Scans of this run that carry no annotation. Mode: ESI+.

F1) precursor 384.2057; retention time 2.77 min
strong (>30%): 384.206
medium (5-30%): 382.192 133.085 166.090 89.057 381.701
weak (<5%): 180.102 258.101 219.132 277.148 313.205 127.036 382.687 298.153 132.099 177.118 221.138 283.136 181.042 181.097 313.156 154.151

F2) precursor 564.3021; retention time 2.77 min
strong (>30%): 564.301
medium (5-30%): 272.125 474.275 562.294 556.298 337.108 562.327 180.101 561.263 305.180 327.198 393.203 199.120 562.219
weak (<5%): 518.301 561.340 236.093 261.128 240.156 475.275 203.124 343.178

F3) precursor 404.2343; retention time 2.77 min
strong (>30%): 133.083 89.057 279.135 177.110
medium (5-30%): 166.088 144.078 87.041 263.150 180.101 210.114 175.096 219.123 241.136 261.139 111.040 305.162 99.043 217.106 155.074 199.094 195.122 349.187

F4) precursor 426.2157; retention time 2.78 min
strong (>30%): 426.216
weak (<5%): 423.710 133.084 424.205 303.169 415.727 415.225 423.210 252.129 210.111 89.056 424.713 359.140 317.098 264.124 385.183 305.162 243.199 392.198 248.158 424.132 181.106

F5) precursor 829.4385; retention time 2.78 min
strong (>30%): 829.441
weak (<5%): 827.494 180.102 825.495 826.490 415.188 311.118 469.204 775.739 313.121 272.132 615.126 458.230 530.271 809.503 178.096 437.204 459.217 567.099 801.545 344.162 488.249

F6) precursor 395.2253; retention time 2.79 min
strong (>30%): 272.129 133.083 89.056 188.104 166.088
medium (5-30%): 144.076 177.112 273.134 126.088 303.171 221.140 232.132 134.087 393.196 210.114 361.171 254.147 384.238 146.089 175.090 180.100
weak (<5%): 333.168

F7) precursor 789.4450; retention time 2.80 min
strong (>30%): 789.444
medium (5-30%): 785.414
weak (<5%): 786.425 599.274 785.486 599.242 787.422 180.099 600.285 603.253 768.467 495.199 625.336 787.346 294.190 604.205 253.158 488.227 299.191 786.328 168.100 505.201

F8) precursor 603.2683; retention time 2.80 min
strong (>30%): 415.164
medium (5-30%): 416.168 227.059 263.080 245.069
weak (<5%): 417.165 433.178

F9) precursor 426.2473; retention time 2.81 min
strong (>30%): 180.101
medium (5-30%): 305.187 89.057 181.106 133.079 210.114 87.040 306.194 241.135 166.088 232.131
weak (<5%): 417.239 177.114 307.176 424.173 175.096 126.087 144.074 298.180 122.064

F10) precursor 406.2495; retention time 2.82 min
strong (>30%): 133.083 89.056 155.097 177.111 102.064
medium (5-30%): 279.133 124.078 111.069 404.205 146.091 180.102 155.072 221.134 80.053 210.112 86.091 389.208 126.086 168.106 199.118 87.041 355.091

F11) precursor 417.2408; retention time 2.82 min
strong (>30%): 133.083 89.057 144.076 177.112 166.088 415.169 188.104
medium (5-30%): 221.133 245.070 415.271 180.104 87.036 415.205 232.129 415.243 347.160 258.124 369.195 178.113 199.129 399.148 210.114

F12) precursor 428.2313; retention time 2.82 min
strong (>30%): 428.231 180.099
medium (5-30%): 426.217 305.188 89.056 133.082 425.220
weak (<5%): 144.078 425.730 426.720 303.140 306.190 221.139 166.088 181.106 111.042 243.172 309.141 122.063 279.133 417.238 154.080

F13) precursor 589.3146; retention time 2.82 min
strong (>30%): 589.312
medium (5-30%): 586.304 586.805 578.322 578.825 587.312 133.083
weak (<5%): 393.211 587.804 89.056 177.110 261.133 579.327 345.187 305.183 343.133 327.202 305.147 284.095 292.104 344.131 481.255

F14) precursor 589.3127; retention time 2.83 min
strong (>30%): 589.311
medium (5-30%): 586.303 586.808 133.083 89.055 587.305 177.113
weak (<5%): 578.320 578.826 345.176 180.101 349.179 587.801 579.323 393.212 287.149 217.103 305.152 182.080 437.238 331.175 137.055

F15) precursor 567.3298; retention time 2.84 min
strong (>30%): 133.085 89.056 177.111
medium (5-30%): 564.293 180.104 175.092 111.045 331.174 199.100 263.142 195.125 565.318 239.146 564.804 325.153 520.310 327.201 287.167 419.234 135.068 337.101 267.096

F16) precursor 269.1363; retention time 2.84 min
strong (>30%): 269.136
medium (5-30%): 209.117 250.116 222.098 151.097 157.054 192.105 196.122 249.090 207.152 210.068 233.120 101.064 180.050 251.139 123.115 165.095 225.094 193.121
weak (<5%): 144.085 197.134 251.109

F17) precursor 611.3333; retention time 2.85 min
strong (>30%): 611.332
medium (5-30%): 608.318 609.326 608.819 470.264 345.181 486.264 600.330
weak (<5%): 133.083 600.838 344.172 177.113 471.267 487.262 343.163 89.057 346.190 305.189 180.102 393.209 609.824 261.133

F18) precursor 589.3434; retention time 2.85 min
strong (>30%): 89.056 133.084 177.111 586.309 345.179
medium (5-30%): 287.150 371.226 175.094 586.809 327.199 265.142 578.321 199.096 180.100 243.122 305.187 87.042 578.828 239.149 131.071 195.125 137.057

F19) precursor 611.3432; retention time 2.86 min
strong (>30%): 611.336
medium (5-30%): 133.085 608.318 609.325 89.055 486.261 470.267 608.824 345.180 177.113
weak (<5%): 600.337 471.266 283.175 343.168 305.189 180.101 346.182 481.264 487.263 195.124 415.254 199.098

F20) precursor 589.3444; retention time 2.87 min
strong (>30%): 89.058 133.082 586.296 180.100 177.112 586.810 345.182 327.200
medium (5-30%): 305.187 361.173 195.123 587.302 283.171 239.148 415.253 285.158 337.110 221.139 392.209 331.165 303.171 463.267

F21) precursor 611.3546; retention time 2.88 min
strong (>30%): 609.328 133.084 89.056 608.319 177.113 470.269 486.260
medium (5-30%): 345.181 287.153 199.093 608.818 487.257 283.177 180.099 134.087 331.173 195.124 600.835 243.119 349.184 131.068 375.206

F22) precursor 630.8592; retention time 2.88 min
strong (>30%): 133.083 622.346 305.186 177.110 89.055 343.167 622.850 180.103
medium (5-30%): 239.146 155.068 437.238 306.187 627.332 623.356 481.268 419.236 628.355 619.866 349.184 175.098 195.128 611.359

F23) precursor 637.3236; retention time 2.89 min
strong (>30%): 637.324 344.173
medium (5-30%): 343.166 469.256 345.176 633.839 512.240
weak (<5%): 634.342 470.261 89.056 635.310 133.084 513.241 634.842 468.249 346.184 177.112 285.160

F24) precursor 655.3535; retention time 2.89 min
strong (>30%): 655.350
medium (5-30%): 652.343 652.849 644.362 653.353 133.083 644.859 89.056
weak (<5%): 645.358 177.111 393.209 481.260 653.851 437.236 525.287 349.187 287.146 180.103 338.106 305.179 261.132 327.208

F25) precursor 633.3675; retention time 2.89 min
strong (>30%): 344.174 343.165 469.257 133.084
medium (5-30%): 89.056 512.241 630.330 345.180 177.113 622.350 221.136 630.833 470.264 622.853 134.088 327.203 468.252 131.067 199.097 195.123
weak (<5%): 239.150 513.239

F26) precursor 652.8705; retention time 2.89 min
strong (>30%): 644.362 133.084 337.106 644.862 89.056 177.112
medium (5-30%): 393.208 305.167 481.260 645.367 180.101 87.041 437.233 641.886 371.228 243.123 349.183 287.149 633.358 327.198 239.150 283.172

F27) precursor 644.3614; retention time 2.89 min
strong (>30%): 133.084 644.355 177.111 89.055 305.186 349.188 305.158
medium (5-30%): 180.102 393.208 437.242 243.118 481.266 525.286 261.131 633.875 287.146 87.040 613.342 641.887 640.840 642.389 151.096

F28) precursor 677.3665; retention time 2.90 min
strong (>30%): 677.364
medium (5-30%): 674.355 674.861 666.373 675.369 666.873 133.084
weak (<5%): 89.056 667.371 177.110 349.186 481.267 261.133 437.237 221.139 305.156 331.177 393.211 243.120 525.291 419.227 375.201

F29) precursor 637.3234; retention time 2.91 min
strong (>30%): 637.324 344.174
medium (5-30%): 343.167 469.259 512.238 345.175
weak (<5%): 470.258 633.843 513.242 635.321 89.057 634.330 285.161 468.252 634.850 329.153 177.112 133.084 635.273 195.121

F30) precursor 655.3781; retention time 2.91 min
strong (>30%): 133.083 177.111 89.055 652.342 652.850
medium (5-30%): 327.202 644.354 239.148 653.349 283.174 644.858 338.106 349.184 287.149 337.103 371.226 375.198 199.096 243.126 221.141 437.233 415.252

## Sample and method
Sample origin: Homo sapiens
Instrument: maXis
Clinical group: healthy
Material: feces
Study: DrugMetabolism
